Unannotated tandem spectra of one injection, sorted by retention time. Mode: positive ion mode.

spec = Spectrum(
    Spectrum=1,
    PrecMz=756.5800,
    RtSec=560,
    peaks={
    184.0739: 999,
    185.0767: 63,
    186.0781: 11,
    497.3859: 20
}
)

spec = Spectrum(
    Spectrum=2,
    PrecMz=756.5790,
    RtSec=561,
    peaks={
    184.0737: 999,
    185.0773: 51,
    497.3813: 21
}
)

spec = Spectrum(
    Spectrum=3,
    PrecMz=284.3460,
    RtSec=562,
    peaks={
    240.2294: 999,
    268.9753: 662
}
)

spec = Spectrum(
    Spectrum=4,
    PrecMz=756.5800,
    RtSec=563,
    peaks={
    184.0739: 999,
    185.0764: 63,
    497.3845: 27
}
)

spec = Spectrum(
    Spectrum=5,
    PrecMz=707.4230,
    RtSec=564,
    peaks={
    706.5167: 15,
    707.1774: 5,
    707.3975: 999,
    707.4837: 51
}
)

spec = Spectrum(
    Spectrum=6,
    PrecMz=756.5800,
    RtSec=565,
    peaks={
    184.0742: 999,
    184.1131: 11,
    185.0766: 62,
    497.3850: 30
}
)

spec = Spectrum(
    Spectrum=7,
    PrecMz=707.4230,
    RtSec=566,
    peaks={
    706.5164: 6,
    707.3083: 6,
    707.3981: 999,
    707.4815: 43
}
)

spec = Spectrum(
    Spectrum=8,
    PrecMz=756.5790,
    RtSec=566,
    peaks={
    184.0745: 999,
    184.1132: 11,
    185.0783: 46,
    496.3417: 10,
    497.3842: 29
}
)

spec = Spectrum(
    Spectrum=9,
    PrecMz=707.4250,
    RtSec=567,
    peaks={
    706.4976: 10,
    706.5316: 6,
    707.3032: 6,
    707.3980: 999,
    707.4957: 48
}
)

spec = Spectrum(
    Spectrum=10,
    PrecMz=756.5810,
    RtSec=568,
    peaks={
    184.0740: 999,
    184.1128: 11,
    185.0777: 55,
    186.0782: 10,
    497.3835: 27
}
)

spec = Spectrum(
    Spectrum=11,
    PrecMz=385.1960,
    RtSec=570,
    peaks={
    149.0241: 736,
    155.1007: 293,
    164.9254: 225,
    238.1206: 222,
    240.2036: 234,
    240.2332: 225,
    281.0462: 368,
    282.0468: 231,
    297.2725: 295,
    324.3246: 999,
    343.1372: 278,
    343.1869: 248,
    345.2338: 248,
    347.2592: 225,
    368.3823: 424
}
)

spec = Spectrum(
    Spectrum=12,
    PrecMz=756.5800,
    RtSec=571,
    peaks={
    184.0738: 999,
    185.0770: 67,
    385.1772: 10,
    497.3812: 22,
    719.3310: 11
}
)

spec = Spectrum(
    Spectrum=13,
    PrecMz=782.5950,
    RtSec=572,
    peaks={
    184.0740: 999,
    185.0767: 65,
    301.1659: 10,
    313.2723: 10,
    539.3914: 16
}
)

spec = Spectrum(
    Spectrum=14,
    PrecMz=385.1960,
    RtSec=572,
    peaks={
    85.1018: 196,
    109.1026: 171,
    147.0655: 351,
    149.0225: 272,
    163.1483: 167,
    172.0946: 187,
    192.1095: 164,
    253.2164: 210,
    281.0618: 183,
    282.0509: 220,
    285.2448: 158,
    307.2454: 296,
    324.3250: 999,
    343.1354: 167,
    369.3106: 143
}
)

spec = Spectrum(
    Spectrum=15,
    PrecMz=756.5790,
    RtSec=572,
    peaks={
    184.0737: 999,
    185.0759: 69,
    719.3445: 14
}
)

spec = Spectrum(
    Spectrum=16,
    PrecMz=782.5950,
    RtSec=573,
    peaks={
    184.0736: 999,
    185.0772: 59
}
)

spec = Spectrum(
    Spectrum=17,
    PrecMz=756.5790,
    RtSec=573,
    peaks={
    184.0736: 999,
    184.1113: 11,
    185.0766: 60
}
)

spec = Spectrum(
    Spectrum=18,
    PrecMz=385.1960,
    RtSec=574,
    peaks={
    71.0884: 290,
    120.0663: 226,
    147.0627: 325,
    147.0736: 263,
    149.1313: 368,
    163.1518: 495,
    207.0330: 229,
    247.2390: 990,
    281.0395: 288,
    281.0530: 420,
    282.0574: 517,
    297.2853: 252,
    324.3246: 999,
    325.3286: 290,
    343.1270: 307,
    349.3598: 513,
    367.0964: 234,
    376.7658: 277
}
)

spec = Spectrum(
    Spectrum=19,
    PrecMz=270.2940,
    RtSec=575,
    peaks={
    57.0696: 28,
    71.0857: 179,
    158.1545: 999,
    159.1581: 87
}
)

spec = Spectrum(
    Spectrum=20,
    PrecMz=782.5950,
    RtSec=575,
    peaks={
    184.0738: 999,
    185.0762: 62,
    186.0784: 11
}
)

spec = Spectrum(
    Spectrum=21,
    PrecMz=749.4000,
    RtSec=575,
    peaks={
    285.1331: 29,
    353.2638: 15,
    385.1779: 14,
    493.1331: 18,
    505.3515: 16,
    511.1465: 50,
    523.3594: 999,
    524.3633: 318,
    525.3673: 57,
    579.2805: 103,
    580.2828: 30,
    731.3625: 98,
    732.3644: 37,
    733.3694: 14
}
)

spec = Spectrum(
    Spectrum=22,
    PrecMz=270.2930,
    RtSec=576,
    peaks={
    71.0860: 102,
    95.0845: 24,
    113.8824: 32,
    116.1099: 36,
    136.9672: 26,
    158.1545: 999,
    159.1585: 75,
    228.2352: 45
}
)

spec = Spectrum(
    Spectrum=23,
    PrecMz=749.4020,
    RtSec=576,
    peaks={
    285.1320: 19,
    353.2670: 25,
    493.1336: 20,
    505.3499: 16,
    511.1456: 54,
    512.1501: 16,
    523.3605: 999,
    524.3633: 298,
    525.3670: 54,
    579.2797: 102,
    580.2729: 22,
    580.3013: 16,
    731.3661: 86,
    732.3675: 33
}
)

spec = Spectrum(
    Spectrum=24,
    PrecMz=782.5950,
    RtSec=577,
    peaks={
    184.0736: 999,
    185.0763: 57
}
)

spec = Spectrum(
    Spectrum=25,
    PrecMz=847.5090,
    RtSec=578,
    peaks={
    281.0538: 208,
    355.0688: 846,
    371.0990: 999,
    372.1011: 195,
    429.0879: 486,
    445.1200: 509,
    589.4816: 215,
    765.5291: 268
}
)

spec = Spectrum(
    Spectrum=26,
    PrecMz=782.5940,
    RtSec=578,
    peaks={
    184.0737: 999,
    185.0764: 64,
    186.0792: 10
}
)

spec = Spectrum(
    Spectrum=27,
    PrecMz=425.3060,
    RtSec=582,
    peaks={
    281.1328: 24,
    301.1428: 72,
    315.1179: 61,
    317.1356: 23,
    343.1307: 38,
    365.1926: 197,
    366.1963: 38,
    385.1779: 999,
    386.1808: 236,
    387.1783: 65
}
)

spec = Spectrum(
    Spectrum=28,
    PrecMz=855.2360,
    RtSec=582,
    peaks={
    283.0196: 999,
    358.0702: 135,
    373.0959: 122,
    447.1184: 117,
    597.4738: 119,
    678.6361: 125,
    696.6436: 115,
    853.5861: 174
}
)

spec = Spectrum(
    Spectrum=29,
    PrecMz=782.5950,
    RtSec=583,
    peaks={
    184.0741: 999,
    185.0770: 64,
    186.0779: 11
}
)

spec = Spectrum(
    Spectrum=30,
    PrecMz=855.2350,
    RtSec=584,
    peaks={
    283.0186: 999,
    356.0667: 128,
    373.1021: 247,
    374.0972: 130,
    385.1792: 240,
    447.1182: 130,
    595.4731: 206,
    696.6486: 176,
    853.5845: 195
}
)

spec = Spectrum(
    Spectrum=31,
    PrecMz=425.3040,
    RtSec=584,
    peaks={
    111.0446: 18,
    123.1200: 19,
    271.2050: 53,
    281.1338: 49,
    287.1995: 23,
    301.1411: 67,
    315.1231: 41,
    324.3261: 25,
    343.1304: 45,
    365.1941: 207,
    366.1941: 53,
    385.1785: 999,
    386.1817: 223,
    387.1770: 70
}
)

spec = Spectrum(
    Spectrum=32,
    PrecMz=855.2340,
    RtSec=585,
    peaks={
    283.0184: 999,
    373.0959: 108,
    375.0977: 110,
    573.4873: 138,
    595.4773: 204,
    696.6440: 116
}
)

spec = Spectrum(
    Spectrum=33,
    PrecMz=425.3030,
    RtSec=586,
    peaks={
    83.0868: 31,
    123.1151: 14,
    239.2350: 15,
    271.2041: 59,
    272.2113: 27,
    281.1390: 29,
    287.2004: 41,
    301.1430: 55,
    315.1221: 35,
    343.1327: 43,
    365.1924: 196,
    366.1959: 21,
    367.2021: 13,
    369.1494: 15,
    383.1807: 22,
    385.1780: 999,
    386.1816: 215,
    387.1698: 48,
    387.1910: 35
}
)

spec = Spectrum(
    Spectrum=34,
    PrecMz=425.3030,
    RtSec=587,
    peaks={
    109.1030: 14,
    189.0181: 13,
    239.2363: 14,
    281.1344: 36,
    287.1985: 39,
    301.1400: 55,
    315.1207: 20,
    329.1720: 12,
    343.1333: 46,
    365.1924: 189,
    366.1853: 18,
    366.2014: 38,
    383.2055: 16,
    383.2453: 24,
    385.1791: 999,
    385.2218: 27,
    385.2431: 14,
    386.1812: 250,
    387.1764: 62
}
)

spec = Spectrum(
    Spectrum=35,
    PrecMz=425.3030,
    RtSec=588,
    peaks={
    81.0704: 10,
    95.0863: 12,
    109.1033: 11,
    156.1373: 12,
    167.1050: 15,
    219.1750: 12,
    281.1351: 33,
    301.1414: 72,
    315.1221: 27,
    324.3191: 16,
    343.1310: 31,
    365.1940: 159,
    366.1989: 37,
    383.2010: 15,
    383.2372: 86,
    384.2390: 65,
    385.1786: 999,
    385.2368: 33,
    386.1829: 238,
    387.1778: 76
}
)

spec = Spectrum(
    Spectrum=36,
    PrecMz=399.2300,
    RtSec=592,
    peaks={
    57.0692: 248,
    156.1384: 798,
    171.1397: 189,
    185.0821: 180,
    199.0750: 999,
    243.0744: 393,
    244.0778: 144,
    283.2646: 401,
    296.2914: 378,
    299.1627: 373,
    300.1410: 251,
    311.2946: 257,
    357.1475: 533,
    358.1553: 180,
    359.1447: 182
}
)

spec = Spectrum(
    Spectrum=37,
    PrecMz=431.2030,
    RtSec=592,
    peaks={
    85.1018: 198,
    100.0771: 140,
    149.0234: 319,
    156.1410: 441,
    210.0914: 365,
    243.0716: 999,
    244.0782: 651,
    311.2967: 446,
    321.1412: 156,
    332.1152: 146,
    355.2809: 335,
    367.2369: 706,
    393.2997: 233,
    415.0396: 213
}
)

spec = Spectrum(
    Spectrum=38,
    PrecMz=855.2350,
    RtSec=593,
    peaks={
    283.0189: 999,
    357.0679: 357,
    373.0963: 269,
    853.5743: 259
}
)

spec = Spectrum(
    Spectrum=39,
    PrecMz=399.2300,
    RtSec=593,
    peaks={
    57.0706: 222,
    83.0847: 161,
    100.0769: 170,
    101.0947: 233,
    129.0186: 171,
    143.0117: 310,
    156.1390: 458,
    171.1367: 180,
    185.0844: 210,
    199.0724: 999,
    243.0673: 273,
    283.2638: 659,
    296.2936: 522,
    299.1554: 150,
    299.1733: 138,
    300.1445: 192,
    311.2876: 302,
    311.3030: 200,
    341.0166: 145,
    357.1460: 579,
    358.1477: 234,
    359.1441: 140
}
)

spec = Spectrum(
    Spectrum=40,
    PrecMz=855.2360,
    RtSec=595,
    peaks={
    283.0194: 999,
    357.0688: 316,
    373.0974: 424
}
)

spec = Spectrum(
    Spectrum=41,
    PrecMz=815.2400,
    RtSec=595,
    peaks={
    73.0466: 32,
    147.0663: 71,
    184.0736: 38,
    207.0335: 36,
    221.0849: 249,
    222.0857: 59,
    266.9978: 53,
    281.0517: 364,
    282.0510: 112,
    283.0489: 48,
    295.1028: 43,
    341.0180: 101,
    342.0194: 33,
    355.0699: 999,
    356.0710: 370,
    357.0677: 196,
    415.0360: 91,
    416.0354: 44,
    429.0894: 97,
    430.0902: 59,
    503.1103: 60,
    813.5641: 43
}
)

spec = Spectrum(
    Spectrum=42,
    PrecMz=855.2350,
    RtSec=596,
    peaks={
    283.0183: 999,
    373.1009: 325
}
)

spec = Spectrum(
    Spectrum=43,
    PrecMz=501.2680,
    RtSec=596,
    peaks={
    142.9459: 441,
    147.0659: 226,
    233.1539: 227,
    281.0523: 774,
    282.0565: 301,
    385.1794: 893,
    459.3467: 346,
    461.3607: 999,
    463.1877: 713,
    463.3207: 299,
    463.3959: 327,
    487.1267: 323
}
)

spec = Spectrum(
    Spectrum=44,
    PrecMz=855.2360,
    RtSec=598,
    peaks={
    283.0181: 999
}
)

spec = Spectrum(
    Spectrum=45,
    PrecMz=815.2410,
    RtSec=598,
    peaks={
    147.0670: 60,
    184.0746: 36,
    207.0330: 42,
    221.0849: 243,
    222.0858: 53,
    267.0003: 43,
    281.0521: 384,
    282.0528: 110,
    283.0493: 48,
    295.1019: 41,
    341.0191: 107,
    342.0207: 32,
    355.0711: 999,
    356.0714: 337,
    357.0684: 214,
    358.0691: 31,
    415.0371: 92,
    429.0894: 82,
    430.0899: 40,
    503.1075: 61,
    504.1082: 35,
    813.5719: 39
}
)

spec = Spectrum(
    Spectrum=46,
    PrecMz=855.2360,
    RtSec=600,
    peaks={
    283.0208: 999,
    357.0690: 518,
    373.0988: 693,
    374.0993: 573
}
)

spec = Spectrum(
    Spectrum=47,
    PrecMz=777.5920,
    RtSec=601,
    peaks={
    86.0969: 80,
    146.9786: 75,
    184.0738: 865,
    185.0751: 65,
    551.3944: 108,
    553.3514: 61,
    595.4734: 406,
    596.4581: 59,
    596.4767: 113,
    597.4844: 75,
    693.4773: 60,
    719.4631: 999,
    720.4734: 414,
    721.4804: 312,
    722.4829: 106,
    739.5614: 58,
    758.5699: 368,
    759.5477: 115,
    759.5758: 198,
    760.5800: 69
}
)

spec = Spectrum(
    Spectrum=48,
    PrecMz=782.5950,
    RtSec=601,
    peaks={
    184.0739: 999,
    185.0774: 76,
    186.0781: 16,
    723.4953: 12
}
)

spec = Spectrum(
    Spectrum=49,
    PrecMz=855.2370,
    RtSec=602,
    peaks={
    283.0214: 999,
    373.1002: 822
}
)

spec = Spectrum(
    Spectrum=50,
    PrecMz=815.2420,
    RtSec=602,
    peaks={
    147.0666: 51,
    207.0323: 40,
    221.0852: 227,
    222.0870: 54,
    266.9998: 35,
    281.0519: 375,
    282.0526: 100,
    283.0483: 56,
    295.1037: 34,
    341.0181: 95,
    342.0172: 32,
    355.0706: 999,
    356.0711: 323,
    357.0687: 196,
    358.0694: 38,
    415.0377: 104,
    416.0375: 38,
    429.0890: 107,
    430.0892: 50,
    431.0877: 31,
    503.1081: 53,
    813.5623: 34
}
)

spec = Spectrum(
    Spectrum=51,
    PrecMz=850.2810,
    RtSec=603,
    peaks={
    221.0847: 69,
    223.0645: 138,
    281.0518: 270,
    282.0518: 64,
    297.0837: 167,
    298.0829: 51,
    341.0180: 132,
    355.0704: 861,
    356.0714: 323,
    357.0684: 181,
    371.1022: 999,
    372.1023: 335,
    373.0988: 193,
    429.0886: 417,
    430.0887: 144,
    431.0880: 107,
    445.1207: 394,
    446.1214: 197,
    447.1173: 119,
    503.1088: 102,
    504.1079: 49,
    519.1393: 44
}
)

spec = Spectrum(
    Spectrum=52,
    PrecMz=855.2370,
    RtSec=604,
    peaks={
    283.0189: 999,
    357.0675: 790,
    373.1029: 784
}
)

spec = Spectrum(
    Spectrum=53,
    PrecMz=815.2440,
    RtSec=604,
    peaks={
    73.0471: 31,
    147.0659: 60,
    207.0330: 45,
    221.0849: 230,
    222.0856: 50,
    266.9993: 49,
    281.0519: 354,
    282.0517: 107,
    283.0490: 58,
    295.1020: 34,
    341.0183: 112,
    342.0199: 34,
    355.0708: 999,
    356.0706: 377,
    357.0688: 199,
    358.0694: 44,
    415.0365: 102,
    416.0393: 38,
    429.0894: 109,
    430.0894: 35,
    431.0872: 33,
    503.1070: 55
}
)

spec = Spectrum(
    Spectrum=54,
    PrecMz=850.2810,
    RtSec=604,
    peaks={
    221.0849: 62,
    223.0646: 144,
    281.0519: 227,
    282.0534: 57,
    297.0825: 154,
    298.0836: 42,
    341.0174: 131,
    355.0696: 876,
    356.0713: 301,
    357.0691: 159,
    371.1019: 999,
    372.1022: 366,
    373.0999: 193,
    429.0888: 393,
    430.0903: 155,
    431.0875: 102,
    445.1198: 399,
    446.1220: 158,
    447.1180: 98,
    503.1070: 102,
    504.1095: 45,
    519.1384: 37
}
)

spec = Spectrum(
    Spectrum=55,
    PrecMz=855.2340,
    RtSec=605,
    peaks={
    283.0193: 947,
    357.0676: 838,
    373.0992: 999
}
)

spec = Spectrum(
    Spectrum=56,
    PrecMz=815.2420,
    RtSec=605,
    peaks={
    147.0664: 62,
    207.0323: 42,
    221.0850: 229,
    222.0855: 42,
    267.0006: 42,
    281.0517: 380,
    282.0518: 113,
    283.0486: 53,
    295.1042: 39,
    341.0178: 102,
    342.0183: 38,
    355.0700: 999,
    356.0714: 355,
    357.0688: 195,
    358.0685: 39,
    415.0357: 93,
    416.0385: 35,
    429.0892: 110,
    430.0878: 47,
    503.1078: 66,
    504.1089: 34,
    813.5623: 33
}
)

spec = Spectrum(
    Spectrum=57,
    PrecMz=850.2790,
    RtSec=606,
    peaks={
    221.0840: 49,
    223.0635: 147,
    281.0516: 218,
    282.0525: 54,
    297.0829: 145,
    298.0837: 38,
    341.0177: 99,
    355.0703: 847,
    356.0713: 282,
    357.0686: 153,
    371.1018: 999,
    372.1015: 358,
    373.0998: 193,
    429.0889: 333,
    430.0894: 150,
    431.0851: 91,
    445.1207: 394,
    446.1205: 190,
    447.1189: 109,
    503.1063: 92,
    504.1089: 53,
    519.1392: 41
}
)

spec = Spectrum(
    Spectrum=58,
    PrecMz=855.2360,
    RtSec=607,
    peaks={
    283.0186: 999,
    357.0659: 937,
    373.1020: 881
}
)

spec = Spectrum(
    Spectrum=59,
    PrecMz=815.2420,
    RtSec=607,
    peaks={
    73.0474: 33,
    147.0659: 75,
    207.0323: 38,
    221.0846: 248,
    222.0858: 54,
    266.9982: 43,
    281.0517: 383,
    282.0520: 115,
    283.0487: 53,
    295.1027: 45,
    341.0175: 106,
    355.0704: 999,
    356.0708: 358,
    357.0685: 188,
    358.0697: 41,
    415.0369: 94,
    416.0366: 39,
    429.0887: 115,
    430.0886: 51,
    503.1075: 61,
    504.1082: 35,
    813.5699: 34
}
)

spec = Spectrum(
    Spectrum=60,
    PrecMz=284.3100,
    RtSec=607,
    peaks={
    88.0767: 519,
    102.0924: 393,
    116.1086: 131,
    240.2348: 172,
    266.9966: 155,
    268.9785: 999,
    269.9789: 241
}
)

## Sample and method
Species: Camellia sinensis
Material: green tea
Project: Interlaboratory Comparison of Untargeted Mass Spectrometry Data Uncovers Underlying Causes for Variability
